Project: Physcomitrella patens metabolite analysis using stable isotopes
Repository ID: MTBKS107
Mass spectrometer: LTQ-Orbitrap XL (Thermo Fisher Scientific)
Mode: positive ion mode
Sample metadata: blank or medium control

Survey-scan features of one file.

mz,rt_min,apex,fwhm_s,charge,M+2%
548.416,54.24,1.4e4,66,-,-
723.144,54.24,1.3e4,39,-,-
594.458,54.24,1.3e4,39,-,-
855.246,54.24,1.3e4,42,-,-
658.526,54.24,1.2e4,215,-,-
474.343,54.24,1.2e4,21,-,-
378.249,54.24,1.0e4,29,-,-
942.283,54.24,9.9e3,39,-,-
570.509,54.24,9.7e3,66,-,-
593.367,54.28,3.5e4,21,-,-
848.632,54.28,3.4e4,16,1,-
844.615,54.28,3.2e4,108,-,-
744.549,54.28,2.8e4,21,-,-
554.463,54.28,2.5e4,21,-,-
1250.377,54.28,2.0e4,191,-,-
700.537,54.28,1.9e4,187,-,-
692.494,54.28,1.9e4,95,-,-
822.544,54.28,1.5e4,29,-,-
622.416,54.28,1.4e4,92,-,-
550.432,54.28,1.4e4,45,-,-
452.374,54.28,1.2e4,10,-,-
653.572,54.28,1.2e4,55,-,-
594.385,54.28,1.2e4,63,-,-
1221.346,54.28,1.1e4,175,-,-
860.327,54.28,1.1e4,53,-,-
589.415,54.32,1.8e4,71,-,-
502.375,54.32,1.7e4,16,-,-
578.463,54.32,1.6e4,16,-,-
327.202,54.32,1.5e4,16,-,-
536.452,54.32,1.5e4,29,-,-
792.511,54.32,1.5e4,29,-,-
452.359,54.32,1.4e4,18,-,-
720.527,54.32,1.3e4,21,-,-
594.349,54.32,1.1e4,61,-,-
554.318,54.32,8.8e3,18,-,-
520.385,54.37,2.9e4,21,-,-
442.265,54.37,2.3e4,239,-,-
536.416,54.37,2.1e4,45,-,-
693.455,54.37,1.4e4,24,-,-
614.499,54.37,1.4e4,102,-,-
472.400,54.37,1.4e4,53,-,-
584.525,54.37,1.2e4,136,-,-
674.594,54.37,1.1e4,58,-,-
704.459,54.37,1.0e4,18,-,-
578.428,54.37,1.0e4,34,-,-
368.228,54.37,9.9e3,154,-,-
984.721,54.41,2.9e4,241,-,-
420.259,54.41,2.7e4,417,-,-
760.557,54.41,2.4e4,110,-,-
538.323,54.41,2.0e4,399,-,-
726.625,54.41,1.7e4,336,-,-
534.369,54.41,1.6e4,26,-,-
596.562,54.41,1.5e4,29,-,-
1251.377,54.41,1.4e4,238,-,-
468.281,54.41,1.3e4,153,-,-
706.510,54.41,1.3e4,42,-,-
392.228,54.41,1.2e4,152,-,-
622.453,54.41,1.1e4,18,-,-
602.500,54.41,1.1e4,18,-,-
929.266,54.41,1.0e4,42,-,-
188.626,54.41,8.1e3,18,-,-
804.605,54.45,2.8e4,13,-,-
496.312,54.45,1.9e4,207,-,-
283.175,54.50,2.9e4,21,-,-
718.424,54.50,2.2e4,250,-,-
415.306,54.50,1.4e4,109,-,-
700.601,54.50,1.1e4,45,-,-
642.531,54.50,1.0e4,69,-,-
830.599,54.50,1.0e4,18,-,-
410.275,54.50,9.8e3,104,-,-
732.457,54.50,9.8e3,45,-,-
417.369,54.54,2.8e4,13,-,-
676.463,54.54,2.3e4,26,-,-
372.311,54.54,2.1e4,13,-,-
450.270,54.54,1.8e4,286,-,-
662.448,54.54,1.8e4,195,-,-
462.270,54.54,1.4e4,451,-,-
845.618,54.54,1.4e4,95,-,-
495.330,54.54,1.3e4,34,-,-
536.307,54.54,1.2e4,170,-,-
418.280,54.54,1.0e4,26,-,-
656.531,54.59,2.7e4,18,-,-
664.472,54.59,2.6e4,18,-,-
426.270,54.59,2.3e4,255,-,-
492.390,54.59,2.1e4,24,-,-
714.588,54.59,2.0e4,294,-,-
792.442,54.59,1.8e4,307,-,-
436.254,54.59,1.8e4,139,-,-
390.249,54.59,1.5e4,143,-,-
568.333,54.59,1.4e4,106,-,-
730.583,54.59,1.3e4,131,-,-
1076.305,54.59,1.3e4,249,-,-
492.281,54.59,1.3e4,285,-,-
670.598,54.59,1.1e4,40,-,-
464.358,54.59,1.1e4,40,-,-
506.296,54.59,1.1e4,139,-,-
628.514,54.59,1.1e4,29,-,-
518.333,54.59,1.1e4,170,-,-
1162.341,54.59,1.0e4,26,-,-
764.639,54.59,9.7e3,60,-,-
